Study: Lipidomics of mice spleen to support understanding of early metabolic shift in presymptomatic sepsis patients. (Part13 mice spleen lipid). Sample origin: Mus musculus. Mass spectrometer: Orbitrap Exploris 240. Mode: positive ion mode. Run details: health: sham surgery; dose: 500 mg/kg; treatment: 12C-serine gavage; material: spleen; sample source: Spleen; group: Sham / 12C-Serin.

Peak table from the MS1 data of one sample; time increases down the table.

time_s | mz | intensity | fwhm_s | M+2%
800 | 825.941 | 4.8e5 | 3 | -
800 | 852.254 | 4.7e5 | 8 | -
800 | 795.839 | 4.5e5 | 3 | -
800 | 762.563 | 4.5e5 | 5 | -
800 | 785.467 | 4.1e5 | 3 | -
800 | 827.609 | 3.9e5 | 8 | -
800 | 832.113 | 3.9e5 | 5 | -
800 | 769.457 | 3.8e5 | 8 | -
800 | 800.037 | 3.6e5 | 4 | -
800 | 962.715 | 3.3e5 | 8 | -
800 | 810.098 | 2.9e5 | 5 | -
801 | 644.598 | 7.3e5 | 3 | -
801 | 636.556 | 5.8e5 | 4 | -
801 | 824.278 | 5.8e5 | 8 | -
801 | 641.512 | 5.1e5 | 3 | -
801 | 848.617 | 5.0e5 | 8 | -
801 | 798.258 | 4.8e5 | 11 | -
801 | 666.580 | 4.7e5 | 7 | -
801 | 782.354 | 4.2e5 | 8 | -
801 | 950.705 | 4.2e5 | 9 | -
801 | 1198.386 | 4.2e5 | 4 | -
801 | 814.599 | 4.1e5 | 11 | -
801 | 973.722 | 4.1e5 | 5 | -
801 | 786.914 | 3.8e5 | 3 | -
801 | 796.809 | 3.3e5 | 6 | -
801 | 881.264 | 3.3e5 | 5 | -
801 | 796.700 | 3.2e5 | 6 | -
801 | 962.316 | 3.2e5 | 8 | -
801 | 816.155 | 2.2e5 | 3 | -
802 | 610.540 | 2.0e6 | 4 | -
802 | 605.585 | 9.5e5 | 4 | -
802 | 626.514 | 8.9e5 | 4 | -
802 | 793.475 | 5.8e5 | 4 | -
802 | 812.100 | 5.0e5 | 8 | -
802 | 795.140 | 4.9e5 | 4 | -
802 | 815.600 | 4.6e5 | 8 | -
802 | 974.126 | 4.3e5 | 6 | -
802 | 796.920 | 4.1e5 | 8 | -
802 | 804.712 | 3.8e5 | 5 | -
802 | 973.925 | 3.7e5 | 7 | -
802 | 777.462 | 3.4e5 | 7 | -
802 | 1212.897 | 3.3e5 | 6 | -
802 | 780.467 | 3.2e5 | 3 | -
802 | 791.805 | 2.9e5 | 5 | -
802 | 1227.405 | 2.7e5 | 10 | -
802 | 1223.250 | 2.0e5 | 7 | -
802 | 565.567 | 1.3e6 | 10 | -
802 | 833.610 | 6.5e5 | 5 | -
802 | 775.573 | 6.4e5 | 8 | -
802 | 828.652 | 5.1e5 | 5 | -
802 | 835.618 | 5.1e5 | 11 | -
802 | 892.296 | 4.4e5 | 5 | -
802 | 809.596 | 3.9e5 | 5 | -
802 | 1213.149 | 3.6e5 | 9 | -
802 | 861.259 | 3.6e5 | 3 | -
802 | 804.488 | 3.4e5 | 8 | -
802 | 811.266 | 3.0e5 | 5 | -
802 | 855.631 | 2.9e5 | 5 | -
802 | 985.935 | 2.8e5 | 8 | -
802 | 864.639 | 2.7e5 | 7 | -
802 | 587.549 | 2.7e5 | 7 | -
802 | 1237.262 | 2.5e5 | 7 | -
803 | 1051.154 | 1.0e6 | 5 | -
803 | 997.141 | 5.6e5 | 5 | -
803 | 778.909 | 5.4e5 | 8 | -
803 | 848.513 | 4.6e5 | 6 | -
803 | 1008.747 | 4.4e5 | 8 | -
803 | 783.801 | 4.0e5 | 6 | -
803 | 885.715 | 3.8e5 | 5 | -
803 | 892.161 | 3.6e5 | 10 | -
803 | 875.643 | 3.4e5 | 3 | -
803 | 948.697 | 3.2e5 | 7 | -
803 | 996.941 | 2.5e5 | 5 | -
804 | 638.656 | 1.1e6 | 8 | -
804 | 802.632 | 8.1e5 | 7 | -
804 | 1065.133 | 6.3e5 | 5 | 93
804 | 828.488 | 5.4e5 | 3 | -
804 | 985.731 | 4.7e5 | 7 | -
804 | 854.129 | 4.5e5 | 8 | -
804 | 1027.181 | 4.4e5 | 5 | 71
804 | 985.531 | 3.9e5 | 8 | -
804 | 843.962 | 3.8e5 | 5 | -
804 | 835.497 | 3.8e5 | 7 | -
804 | 1199.219 | 3.8e5 | 20 | -
804 | 850.259 | 3.4e5 | 6 | -
804 | 824.448 | 3.2e5 | 7 | -
804 | 997.341 | 2.9e5 | 7 | -
804 | 1132.276 | 2.3e5 | 5 | -
804 | 758.222 | 1.4e6 | 4 | 54
804 | 1086.250 | 1.4e6 | 5 | -
804 | 1162.284 | 6.3e5 | 5 | -
804 | 833.952 | 4.6e5 | 3 | -
804 | 1008.949 | 4.5e5 | 4 | -
804 | 1165.284 | 4.3e5 | 5 | -
804 | 853.301 | 3.8e5 | 6 | -
804 | 1271.189 | 3.6e5 | 5 | -
804 | 770.606 | 3.4e5 | 5 | -
804 | 1227.658 | 3.1e5 | 7 | -
804 | 1179.294 | 3.1e5 | 6 | -
804 | 997.541 | 3.0e5 | 5 | -
